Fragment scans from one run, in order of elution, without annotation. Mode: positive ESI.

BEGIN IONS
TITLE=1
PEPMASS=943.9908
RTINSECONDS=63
943.9897 100
621.8780 14
608.4047 12
788.3838 11
724.5353 10
787.5319 10
622.8265 10
717.2689 10
649.0001 9
548.9142 8
691.8892 8
338.1309 8
676.3642 7
856.9567 7
548.8738 7
541.0857 6
660.8878 6
645.9879 5
END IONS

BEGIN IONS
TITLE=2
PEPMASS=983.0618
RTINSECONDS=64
922.0127 100
701.7076 17
923.0186 17
781.9362 13
734.5055 12
795.3589 11
686.8301 10
828.9045 10
699.9557 10
784.7614 10
771.7524 9
519.1013 8
641.1320 8
673.9924 8
658.7811 7
669.9825 7
721.9918 7
225.1109 7
END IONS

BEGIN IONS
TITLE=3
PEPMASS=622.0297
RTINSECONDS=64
622.0297 100
451.9187 10
414.9445 10
540.0087 9
498.9630 9
475.9898 8
558.0414 8
430.0089 7
408.1524 7
569.0298 7
215.0237 6
309.9468 6
405.2885 6
541.0016 6
619.8480 6
427.0204 6
478.9642 6
254.0583 5
END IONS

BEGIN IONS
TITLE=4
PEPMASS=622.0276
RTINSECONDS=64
622.0293 100
478.0021 19
417.9267 11
361.1080 11
395.9435 9
357.2665 9
373.0740 8
192.9805 8
540.0043 8
413.9581 7
602.1038 7
458.9546 7
393.9679 7
331.9624 6
389.9062 6
604.1830 6
495.1114 6
611.9459 6
END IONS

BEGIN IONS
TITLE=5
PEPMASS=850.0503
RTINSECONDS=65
808.0006 100
809.0090 27
665.4334 10
517.9288 9
469.4522 9
395.0966 8
519.8724 8
594.8680 8
695.9943 8
559.0560 7
601.9366 7
611.9332 7
657.8192 6
359.0334 6
561.9610 5
654.9074 5
661.2963 5
737.9860 5
END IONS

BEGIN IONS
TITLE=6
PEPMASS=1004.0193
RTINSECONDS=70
943.9977 100
389.0385 21
664.8215 20
922.0179 18
350.0122 17
197.0760 15
573.8712 14
799.6385 14
275.9474 13
241.1480 12
908.1317 12
838.8480 12
765.9559 11
653.9911 11
835.9196 11
233.1242 10
247.1296 10
923.0045 10
END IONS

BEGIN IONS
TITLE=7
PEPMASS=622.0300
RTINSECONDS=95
622.0263 100
540.0054 14
434.9913 12
558.0151 12
233.0074 12
334.8524 12
401.9331 12
477.0865 11
477.9868 10
336.0094 10
464.5148 10
317.9529 10
373.9352 10
413.9692 10
188.0111 9
428.8377 9
457.0076 8
252.9312 8
END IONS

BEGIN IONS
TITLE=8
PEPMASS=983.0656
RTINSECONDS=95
922.0098 100
922.9998 24
617.1020 13
536.9700 12
600.8438 12
749.5638 10
364.2807 9
630.2764 8
791.2473 8
681.8204 7
668.9282 7
613.8527 7
624.9572 7
922.3203 7
622.8018 7
651.2057 6
716.8010 6
980.0002 6
END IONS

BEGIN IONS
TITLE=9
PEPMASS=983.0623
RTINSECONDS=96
922.0131 100
923.0156 22
384.9813 15
684.4362 11
686.8904 10
325.0887 9
308.2607 7
890.0618 7
311.1125 7
467.1822 7
649.0792 6
355.0715 5
904.5098 5
651.1176 5
675.0630 5
600.8492 5
963.5159 4
836.8536 4
END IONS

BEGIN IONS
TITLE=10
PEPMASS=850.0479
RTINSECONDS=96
808.0002 100
809.0021 22
562.4131 10
630.3231 9
596.9092 8
350.0181 7
580.7891 7
726.0212 7
330.9579 7
810.0092 6
760.6933 6
646.9568 5
648.9588 5
753.0300 5
572.9810 5
309.1636 5
692.5814 4
310.0170 4
END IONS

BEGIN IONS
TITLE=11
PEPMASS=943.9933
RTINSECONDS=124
943.9875 100
736.9958 11
707.9193 7
641.2429 7
694.9398 7
744.9786 7
741.4426 6
868.9650 6
424.4757 6
570.0533 6
552.8670 6
695.2596 5
806.9409 5
460.9276 5
583.8386 5
673.1463 5
758.0513 5
546.0031 5
END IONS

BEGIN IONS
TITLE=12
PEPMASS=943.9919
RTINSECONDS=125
943.9870 100
408.9005 12
607.9103 11
285.0391 11
707.9833 10
592.9882 9
185.0455 9
636.5007 9
604.9853 9
548.9058 9
773.9891 8
640.8582 8
524.8302 8
706.9451 8
708.8696 7
864.9197 7
862.9670 7
490.0640 7
END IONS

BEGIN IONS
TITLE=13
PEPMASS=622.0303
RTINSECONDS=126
622.0319 100
541.0088 13
291.9384 11
540.0041 11
373.4142 11
379.0030 11
574.8513 10
337.1979 9
570.8831 9
352.0829 9
479.0003 7
355.4393 7
506.1786 7
376.1111 7
602.0233 6
393.9650 6
488.9933 6
380.9739 6
END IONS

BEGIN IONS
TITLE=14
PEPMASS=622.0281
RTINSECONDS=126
622.0341 100
539.9998 18
314.9211 11
477.9809 11
559.0480 8
539.0285 8
327.0644 8
557.9936 8
228.9510 7
354.0621 7
331.9630 7
406.9929 7
588.1345 7
312.0088 6
514.2502 6
608.9541 6
496.1140 6
356.1411 6
END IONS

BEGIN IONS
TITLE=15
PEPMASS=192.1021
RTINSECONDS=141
192.1009 100
172.0835 13
END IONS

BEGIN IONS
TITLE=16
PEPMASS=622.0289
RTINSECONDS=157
622.0279 100
541.0003 16
540.0067 15
341.1916 12
422.5166 10
290.9363 10
475.0611 10
352.9337 10
467.0390 9
227.1061 9
409.9434 9
320.9996 9
381.1294 8
435.0483 8
343.1990 8
368.9350 8
535.0217 8
208.0475 8
END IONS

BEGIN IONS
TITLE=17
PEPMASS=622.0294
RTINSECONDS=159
622.0228 100
540.0065 25
353.0512 18
605.1089 17
357.0710 15
550.9854 13
481.1720 13
295.1159 13
404.1267 12
368.1432 12
507.1724 11
398.2254 11
508.9271 10
577.0421 10
369.1201 10
177.0628 9
331.9659 9
456.1019 9
END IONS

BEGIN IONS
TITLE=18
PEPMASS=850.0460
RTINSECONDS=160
807.9985 100
808.9963 33
625.1178 11
717.8406 9
524.0200 9
757.1392 8
307.1567 8
715.1379 8
526.0143 8
518.5995 7
727.0414 7
602.5688 7
810.0561 7
810.0049 7
674.0696 7
399.1526 7
430.0276 7
704.9243 6
END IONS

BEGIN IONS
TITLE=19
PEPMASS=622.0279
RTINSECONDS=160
622.0294 100
540.0039 11
478.9482 7
444.9645 7
341.1909 6
470.0598 6
539.9216 6
243.1128 6
267.0910 6
321.0939 6
337.0939 6
267.0484 5
363.2345 5
209.0822 5
554.0397 5
369.0868 5
247.0314 5
324.0349 5
END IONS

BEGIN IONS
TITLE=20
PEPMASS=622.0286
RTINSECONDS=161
622.0289 100
540.0111 18
393.9801 11
484.7121 9
324.1536 8
478.0096 8
450.0379 7
308.1172 7
485.3622 7
334.0266 6
303.1169 6
301.0639 6
373.1909 6
401.9693 6
476.9373 6
265.9484 5
605.1370 5
471.1489 5
END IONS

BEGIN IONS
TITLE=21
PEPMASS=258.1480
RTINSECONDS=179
213.0922 100
185.0921 52
195.0766 23
217.0010 20
221.0071 17
186.0736 16
255.0833 14
207.9877 5
END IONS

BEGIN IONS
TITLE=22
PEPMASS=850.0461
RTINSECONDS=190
808.0134 100
809.0188 21
339.2152 12
850.0344 11
657.4221 11
812.1213 11
378.0411 10
521.1578 10
582.9968 10
585.9830 10
592.0485 10
395.0043 10
808.3619 9
323.1431 9
717.1086 9
334.1027 9
600.5077 9
453.0063 9
END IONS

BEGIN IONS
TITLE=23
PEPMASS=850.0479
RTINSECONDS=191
808.0078 100
393.2922 14
431.9470 13
478.0149 13
388.0848 12
605.8319 12
687.9364 11
712.6190 10
809.0125 10
531.0179 9
457.2478 9
563.9693 9
324.0813 9
449.1069 9
613.8629 9
355.0695 8
454.0840 8
681.0562 8
END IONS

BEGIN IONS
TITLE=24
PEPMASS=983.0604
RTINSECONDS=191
922.0114 100
835.1290 20
922.9973 20
600.5156 17
401.1626 15
629.3694 14
650.0834 14
682.1116 13
935.2336 12
381.0222 12
738.0598 12
565.1027 12
721.1176 12
733.9033 12
729.6392 11
281.0560 11
438.0437 11
570.9550 11
END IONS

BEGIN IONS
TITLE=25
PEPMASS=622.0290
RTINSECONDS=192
622.0275 100
303.0126 40
304.0172 11
282.1177 11
435.1792 10
395.0198 10
393.8298 9
483.0840 9
376.1113 8
367.1176 8
481.9398 8
427.0798 7
305.1774 7
315.1277 7
324.1028 7
601.0800 7
349.0136 7
523.1130 7
END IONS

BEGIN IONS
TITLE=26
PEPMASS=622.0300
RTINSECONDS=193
622.0285 100
303.0128 24
455.9826 18
304.0154 16
475.9923 13
558.0115 10
213.0842 9
325.1374 9
319.0858 8
415.9370 8
572.2407 8
309.1601 8
454.9939 7
324.0050 7
351.9523 7
414.0385 7
477.0840 7
310.1776 7
END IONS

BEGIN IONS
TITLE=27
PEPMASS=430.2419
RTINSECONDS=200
216.1224 100
330.1010 15
287.0856 14
239.9854 14
218.1269 14
289.0671 13
377.0055 13
321.1009 13
349.0699 13
296.1519 12
241.1299 12
247.2415 12
282.0399 12
220.8981 11
233.1549 11
259.1005 11
414.1242 11
298.1982 11
END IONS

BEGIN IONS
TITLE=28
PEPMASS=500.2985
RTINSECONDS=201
500.2966 100
482.2930 24
407.0647 12
484.2968 11
312.0891 11
359.1200 11
311.0935 11
337.1028 10
367.1535 10
229.0909 9
227.0315 9
335.0128 9
359.0662 9
250.0562 9
372.9753 9
314.9301 9
215.1281 8
457.3086 8
END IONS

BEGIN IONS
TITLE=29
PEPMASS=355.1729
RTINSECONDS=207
355.1710 100
268.9731 25
260.0261 21
353.1871 21
243.1270 21
304.0154 19
282.1132 18
194.1204 16
277.1881 16
241.0823 15
207.1091 14
270.9608 14
230.9961 13
280.0212 12
339.2161 12
242.0868 11
353.1508 10
299.2038 10
END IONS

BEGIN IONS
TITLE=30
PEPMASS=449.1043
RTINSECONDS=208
287.0558 100
288.0562 25
247.1392 20
285.0906 19
384.0667 18
302.1709 17
339.0969 17
343.0794 17
257.0013 15
391.2068 15
283.1255 15
272.1338 14
325.0781 14
342.1718 14
370.1799 14
311.0836 13
343.1341 13
276.1194 13
END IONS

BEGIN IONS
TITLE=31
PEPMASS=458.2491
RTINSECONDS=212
184.0728 100
219.0222 14
247.0850 14
329.1017 14
285.1800 14
301.1622 14
311.0650 12
172.1346 12
193.1341 12
456.2224 11
180.0432 11
249.0672 10
315.0121 10
231.0461 10
392.2236 10
200.0683 10
407.0825 9
293.1820 9
END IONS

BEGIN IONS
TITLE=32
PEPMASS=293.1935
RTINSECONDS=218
230.1075 100
212.0937 36
257.1207 26
240.1060 24
248.1161 18
249.1171 18
194.0868 17
193.1249 14
169.0658 12
213.1016 11
248.0818 11
291.1046 11
213.0540 10
220.0410 10
251.1242 10
239.1005 10
191.0655 9
209.1138 9
END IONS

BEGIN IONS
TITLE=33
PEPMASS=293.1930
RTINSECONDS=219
230.1105 100
248.1196 56
212.0948 38
257.1198 23
194.0833 19
178.0345 17
213.0982 16
231.1064 14
209.1169 13
232.1075 13
259.1377 10
220.9168 10
245.1514 10
260.0158 10
283.1636 10
198.1025 10
266.0865 9
287.0832 9
END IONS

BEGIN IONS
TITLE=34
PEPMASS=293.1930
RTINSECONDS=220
230.1063 100
248.1153 73
257.1176 32
212.0926 23
194.0883 21
239.1038 20
231.1095 14
241.1314 12
277.0277 10
206.0952 10
266.0822 10
187.0767 9
202.1042 9
213.0999 8
237.1103 8
240.1037 8
237.1887 8
202.1217 7
END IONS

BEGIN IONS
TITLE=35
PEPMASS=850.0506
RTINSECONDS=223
807.9968 100
809.0063 25
675.9953 21
665.2201 18
394.1371 18
760.7198 18
260.1758 16
776.1415 16
493.1280 15
676.9807 15
584.9771 15
746.2702 15
527.1965 14
539.1645 14
640.6147 14
517.1165 14
581.0422 14
471.0981 13
END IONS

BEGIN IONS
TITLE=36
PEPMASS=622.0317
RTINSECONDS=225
622.0297 100
540.0013 15
423.2706 13
393.9561 12
495.8992 11
243.0578 11
272.1470 11
392.1178 11
372.0010 10
270.0031 10
357.0005 10
489.1094 10
456.1490 10
403.1303 9
412.6765 9
309.0333 9
384.0052 9
550.9542 9
END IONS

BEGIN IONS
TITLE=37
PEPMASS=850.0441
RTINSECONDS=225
808.0018 100
809.0221 24
564.0269 15
626.5546 14
455.1290 13
741.1434 12
588.5864 12
601.4887 12
465.1452 12
634.0486 12
633.0565 11
448.1638 11
527.0683 11
646.1292 10
734.1957 10
594.0563 10
777.2902 10
197.0919 10
END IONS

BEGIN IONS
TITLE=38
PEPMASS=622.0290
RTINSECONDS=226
622.0275 100
424.1986 18
540.0118 18
379.0778 16
472.0888 14
546.2844 12
560.9365 12
439.1226 12
313.1610 12
560.0107 11
403.2955 10
433.1566 10
303.1081 10
244.0644 10
307.1553 10
385.2920 10
558.0132 10
329.0096 9
END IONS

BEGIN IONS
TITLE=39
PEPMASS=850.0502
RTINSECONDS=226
807.9992 100
809.0137 24
531.4384 13
551.7939 13
684.1975 11
604.1067 11
421.2642 11
647.0903 11
348.0795 11
369.0989 10
255.1304 10
654.5762 9
229.0714 9
539.1242 9
792.7328 9
833.9115 9
428.2454 9
480.9778 9
END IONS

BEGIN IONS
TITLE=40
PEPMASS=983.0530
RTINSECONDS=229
922.0070 100
626.1655 14
327.1763 14
750.0795 13
577.3235 12
750.6891 12
760.0385 12
488.3257 12
439.1624 11
610.6915 11
393.1825 11
660.9424 11
889.6337 11
753.2330 11
451.2925 11
678.1062 11
650.5347 10
733.2653 10
END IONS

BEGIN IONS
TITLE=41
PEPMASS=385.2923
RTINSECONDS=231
385.2947 100
198.0692 23
266.1038 23
208.1027 22
275.0851 22
211.0235 20
224.0153 20
227.1303 19
213.0367 17
228.9872 16
227.1040 16
267.1696 15
209.0885 14
191.0314 14
259.1942 14
270.1205 14
226.0766 13
313.9796 13
END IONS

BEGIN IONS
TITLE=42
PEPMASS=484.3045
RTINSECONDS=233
484.3048 100
466.2954 19
364.9958 11
451.3496 11
297.1164 10
348.0917 9
432.3116 9
259.0904 9
440.3085 9
438.3014 8
291.1734 8
337.1810 8
468.3129 8
375.8221 8
188.1448 7
217.0884 7
201.1077 7
203.1185 7
END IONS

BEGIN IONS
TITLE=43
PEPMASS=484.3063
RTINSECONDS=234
484.3083 100
468.3040 13
248.0577 10
481.2652 9
243.0397 9
321.2175 9
204.1101 8
359.1414 8
397.2138 8
260.1267 8
371.1778 7
419.0891 7
314.9897 7
466.2959 7
232.1328 6
317.0497 6
242.1332 6
306.0385 6
END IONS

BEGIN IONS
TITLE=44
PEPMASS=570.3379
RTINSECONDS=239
184.0745 100
567.3456 19
428.1180 17
186.0909 16
317.0143 15
251.0799 14
211.1871 14
203.0863 14
282.0748 14
275.1018 13
333.1867 13
452.2491 13
377.9101 13
222.0359 13
243.0997 12
398.1265 12
517.3669 12
343.1007 12
END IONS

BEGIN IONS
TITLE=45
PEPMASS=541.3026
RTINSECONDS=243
541.2946 100
376.0140 24
393.1284 23
248.0590 20
239.1811 19
335.0353 19
408.9679 19
183.0598 18
333.0619 18
387.0841 16
485.0560 16
246.0494 16
308.0919 16
539.2593 15
407.0672 15
485.1880 15
497.2900 15
473.1055 15
END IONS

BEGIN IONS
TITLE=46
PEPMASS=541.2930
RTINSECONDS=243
541.3006 100
269.1806 15
351.1758 15
319.9719 14
449.1894 14
411.1273 13
271.0898 13
415.2210 12
393.0919 12
325.1581 12
408.2282 11
287.1023 11
381.0219 11
299.0953 11
482.1575 11
251.0557 10
514.3235 10
467.1854 10
END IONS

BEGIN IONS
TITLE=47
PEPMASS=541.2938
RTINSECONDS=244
541.2953 100
335.1225 20
287.7004 20
469.2966 18
419.1316 18
454.1758 18
303.2170 16
538.2700 16
380.2196 16
428.8646 16
474.1154 16
421.1586 15
319.0706 15
425.2713 15
329.0793 15
507.2539 15
249.1827 15
462.2738 15
END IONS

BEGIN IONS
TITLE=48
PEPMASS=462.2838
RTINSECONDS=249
462.2848 100
342.0941 15
331.1295 14
209.0954 13
460.3320 13
227.0769 11
334.9884 11
287.1938 10
362.0724 10
293.1397 10
376.9267 10
290.1726 9
230.1140 9
327.1381 9
358.1995 9
410.1766 9
247.0483 9
238.0576 8
END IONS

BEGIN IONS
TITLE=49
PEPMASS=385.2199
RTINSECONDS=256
385.2211 100
237.0876 44
313.1247 24
209.0957 20
222.8962 19
211.1143 19
309.0692 17
341.2403 17
251.1393 16
367.2202 16
178.0800 16
248.9941 16
190.1308 15
326.0717 14
222.0740 14
227.0518 14
364.9691 14
226.0900 14
END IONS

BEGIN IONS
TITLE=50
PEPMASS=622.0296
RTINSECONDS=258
622.0328 100
540.0059 33
475.9858 20
470.1139 15
308.9392 14
382.0084 14
192.1375 13
509.1896 13
369.9234 12
423.1436 12
339.2325 12
451.2144 12
418.9966 12
619.2880 12
620.1941 11
405.0561 11
465.2813 11
357.1849 11
END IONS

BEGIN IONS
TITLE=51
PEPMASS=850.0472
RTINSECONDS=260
807.9969 100
634.0934 17
636.1979 17
604.9734 16
361.0055 16
443.1085 16
781.2783 15
462.0951 15
231.0792 15
555.1551 13
476.0145 13
620.2924 13
753.3116 13
309.2066 13
559.0231 13
564.0176 12
541.3035 12
627.2372 12
END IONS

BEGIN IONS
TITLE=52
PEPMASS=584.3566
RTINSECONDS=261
184.0731 100
205.1566 27
185.0752 23
541.3036 18
426.9096 17
185.0962 17
275.2016 16
173.1374 16
244.1396 15
367.8039 15
420.9936 15
241.1285 15
292.2057 14
310.1610 14
430.0854 14
494.1341 14
329.1922 13
409.2303 13
END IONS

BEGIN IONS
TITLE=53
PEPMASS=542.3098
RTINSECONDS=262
351.2576 100
539.2982 92
223.1053 84
184.0535 79
305.1753 79
294.1328 67
222.9437 67
403.0716 63
290.0783 63
293.1262 61
447.2208 61
421.2944 60
272.0550 57
315.1121 56
438.1749 56
384.2787 56
348.0957 55
464.9655 54
END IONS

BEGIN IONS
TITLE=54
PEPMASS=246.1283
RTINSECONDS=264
246.1255 100
227.1403 10
204.0841 10
228.0928 9
244.1124 9
231.1008 7
232.1096 7
230.0956 5
216.0766 4
END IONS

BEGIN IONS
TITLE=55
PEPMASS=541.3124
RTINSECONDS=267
541.3205 100
539.2999 59
201.0901 28
179.1029 22
507.2684 22
379.0505 22
198.0473 21
422.1005 20
251.0756 20
249.2246 20
525.2812 19
286.1363 18
212.0735 18
269.1327 18
229.1408 17
383.2029 17
496.6866 17
423.1446 17
END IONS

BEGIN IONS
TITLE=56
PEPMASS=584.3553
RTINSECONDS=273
184.0711 100
499.2624 33
284.1880 29
429.1384 27
434.1754 26
581.3063 24
415.2587 22
223.0926 22
329.0776 20
393.1617 20
366.1472 20
351.0692 19
506.2827 19
249.1092 19
359.2645 18
354.1935 17
412.1896 17
462.1000 17
END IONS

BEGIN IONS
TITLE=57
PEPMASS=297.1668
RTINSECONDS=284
195.1505 100
178.1211 17
192.9594 16
230.0016 16
196.1551 14
197.0926 12
245.0872 10
222.0661 10
295.2007 10
193.0554 9
219.1080 9
237.1541 9
214.0536 9
248.1283 8
231.0705 6
END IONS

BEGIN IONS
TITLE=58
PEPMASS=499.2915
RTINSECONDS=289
499.2859 100
373.2872 8
337.2106 7
332.8737 7
203.1034 7
239.1120 6
497.3138 6
377.1893 6
287.1484 6
211.0857 5
483.3278 5
201.1574 5
267.1749 5
213.1618 5
345.2318 5
217.1653 5
309.1274 5
373.1980 5
END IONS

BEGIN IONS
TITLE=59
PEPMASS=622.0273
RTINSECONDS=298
622.0285 100
619.3437 21
374.9301 19
401.1673 19
502.2131 19
267.1111 17
558.0305 17
361.1415 15
458.2665 15
471.2972 15
541.1759 13
514.0758 13
385.1982 13
404.0141 13
434.2143 13
499.3470 13
385.0792 13
459.1169 13
END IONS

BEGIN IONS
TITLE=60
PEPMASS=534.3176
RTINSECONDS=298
184.0723 100
231.1364 23
398.1624 22
451.2757 21
329.2122 20
191.1579 19
251.1090 19
351.2272 18
235.1376 18
417.1788 18
479.2746 18
435.2888 17
415.3149 17
397.1977 16
517.3134 16
259.0971 15
308.0427 15
289.2204 15
END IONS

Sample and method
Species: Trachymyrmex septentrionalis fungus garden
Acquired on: maXis
Material: fungus garden
Extract: dichloromethane/methanol
Method: C18 reversed phase, ESI, maXis Q-TOF
Dataset: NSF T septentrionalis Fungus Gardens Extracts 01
